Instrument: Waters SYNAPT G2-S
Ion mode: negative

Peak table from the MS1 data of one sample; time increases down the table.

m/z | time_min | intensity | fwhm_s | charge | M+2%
473.261 | 5.72 | 9.3e2 | 18 | - | -
505.239 | 5.72 | 8.8e2 | 11 | - | -
825.444 | 5.74 | 6.1e3 | 8 | 1 | 16
529.298 | 5.74 | 3.6e3 | 8 | 1 | -
561.287 | 5.74 | 2.3e3 | 8 | 1 | -
593.292 | 5.74 | 1.8e3 | 7 | - | -
727.374 | 5.74 | 1.6e3 | 6 | - | -
349.151 | 5.74 | 1.6e3 | 6 | - | -
457.240 | 5.74 | 1.4e3 | 7 | - | -
698.442 | 5.74 | 1.2e3 | 4 | 1 | -
617.313 | 5.74 | 1.2e3 | 5 | - | -
559.304 | 5.74 | 1.1e3 | 11 | - | -
659.352 | 5.74 | 1.1e3 | 14 | 1 | -
747.369 | 5.74 | 1.0e3 | 11 | - | -
644.325 | 5.74 | 9.9e2 | 35 | - | -
573.324 | 5.74 | 8.9e2 | 37 | - | -
930.499 | 5.74 | 8.7e2 | 5 | - | -
619.271 | 5.74 | 8.4e2 | 16 | - | -
839.459 | 5.76 | 3.1e3 | 8 | 1 | -
613.319 | 5.76 | 2.9e3 | 6 | 1 | -
640.366 | 5.76 | 2.9e3 | 5 | 1 | -
295.082 | 5.76 | 1.9e3 | 3 | - | -
535.251 | 5.76 | 1.2e3 | 19 | - | -
686.381 | 5.76 | 1.2e3 | 6 | - | -
966.494 | 5.76 | 1.1e3 | 4 | - | -
411.224 | 5.76 | 9.5e2 | 10 | - | -
239.091 | 5.76 | 9.0e2 | 8 | - | -
357.213 | 5.78 | 5.2e3 | 7 | 1 | -
541.297 | 5.78 | 3.4e3 | 7 | 1 | -
488.271 | 5.78 | 3.3e3 | 8 | 1 | -
876.406 | 5.78 | 2.6e3 | 6 | 1 | -
348.148 | 5.78 | 1.8e3 | 4 | - | -
204.067 | 5.78 | 1.8e3 | 5 | - | -
349.002 | 5.78 | 1.5e3 | 9 | - | -
905.396 | 5.78 | 1.5e3 | 7 | - | -
379.196 | 5.78 | 1.3e3 | 9 | - | -
602.314 | 5.78 | 1.3e3 | 23 | - | -
730.373 | 5.78 | 1.2e3 | 9 | 1 | -
607.306 | 5.78 | 1.0e3 | 18 | - | -
681.354 | 5.78 | 9.4e2 | 7 | - | -
430.208 | 5.78 | 9.0e2 | 4 | - | -
657.345 | 5.79 | 4.1e3 | 6 | - | -
864.411 | 5.79 | 3.0e3 | 5 | 1 | -
423.222 | 5.79 | 2.5e3 | 5 | - | -
701.379 | 5.79 | 2.3e3 | 6 | - | -
428.250 | 5.79 | 2.2e3 | 10 | 1 | -
980.462 | 5.79 | 2.0e3 | 5 | - | -
491.210 | 5.79 | 1.9e3 | 5 | - | -
454.266 | 5.79 | 1.7e3 | 15 | - | -
469.228 | 5.79 | 1.7e3 | 4 | - | -
554.292 | 5.79 | 1.5e3 | 5 | - | -
670.342 | 5.79 | 1.5e3 | 11 | 1 | -
514.232 | 5.79 | 1.4e3 | 4 | - | -
982.475 | 5.79 | 1.4e3 | 4 | - | -
383.044 | 5.79 | 1.2e3 | 4 | - | -
679.328 | 5.79 | 1.2e3 | 6 | - | -
620.301 | 5.79 | 1.2e3 | 7 | - | -
605.293 | 5.79 | 1.1e3 | 12 | - | -
673.349 | 5.79 | 1.1e3 | 20 | - | -
656.328 | 5.79 | 1.1e3 | 11 | - | -
698.382 | 5.79 | 9.1e2 | 5 | - | -
647.339 | 5.79 | 8.9e2 | 6 | 1 | -
479.245 | 5.79 | 8.4e2 | 5 | - | -
585.323 | 5.81 | 5.5e3 | 8 | 1 | 18
958.481 | 5.81 | 4.2e3 | 5 | 1 | -
464.214 | 5.81 | 3.2e3 | 9 | 1 | -
1015.432 | 5.81 | 2.8e3 | 4 | - | -
442.266 | 5.81 | 2.2e3 | 17 | - | -
527.282 | 5.81 | 2.2e3 | 7 | - | -
243.160 | 5.81 | 1.7e3 | 3 | - | -
606.287 | 5.81 | 1.6e3 | 7 | - | -
789.380 | 5.81 | 1.6e3 | 6 | 1 | -
580.256 | 5.81 | 1.3e3 | 4 | - | -
672.355 | 5.81 | 1.3e3 | 14 | - | -
925.460 | 5.81 | 1.2e3 | 3 | - | -
659.331 | 5.81 | 1.2e3 | 11 | 1 | -
684.356 | 5.81 | 1.1e3 | 14 | - | -
729.338 | 5.81 | 9.8e2 | 9 | - | -
516.260 | 5.81 | 9.0e2 | 16 | 1 | -
371.229 | 5.83 | 4.5e3 | 7 | 1 | -
403.200 | 5.83 | 3.8e3 | 7 | 1 | -
757.371 | 5.83 | 3.4e3 | 7 | 1 | -
460.240 | 5.83 | 2.6e3 | 5 | 1 | -
622.317 | 5.83 | 2.3e3 | 5 | - | -
896.479 | 5.83 | 2.1e3 | 5 | - | -
217.108 | 5.83 | 2.0e3 | 10 | - | -
269.045 | 5.83 | 2.0e3 | 11 | - | -
623.268 | 5.83 | 1.5e3 | 5 | - | -
779.351 | 5.83 | 1.4e3 | 8 | - | -
431.097 | 5.83 | 1.3e3 | 3 | - | -
677.326 | 5.83 | 1.3e3 | 11 | - | -
434.203 | 5.83 | 1.3e3 | 9 | - | -
629.333 | 5.83 | 1.2e3 | 10 | - | -
417.214 | 5.83 | 1.1e3 | 10 | - | -
528.300 | 5.83 | 1.1e3 | 7 | - | -
569.291 | 5.83 | 1.1e3 | 13 | - | -
393.211 | 5.83 | 9.5e2 | 9 | - | -
649.322 | 5.83 | 9.4e2 | 16 | - | -
466.197 | 5.83 | 9.1e2 | 6 | - | -
605.301 | 5.83 | 9.1e2 | 8 | - | -
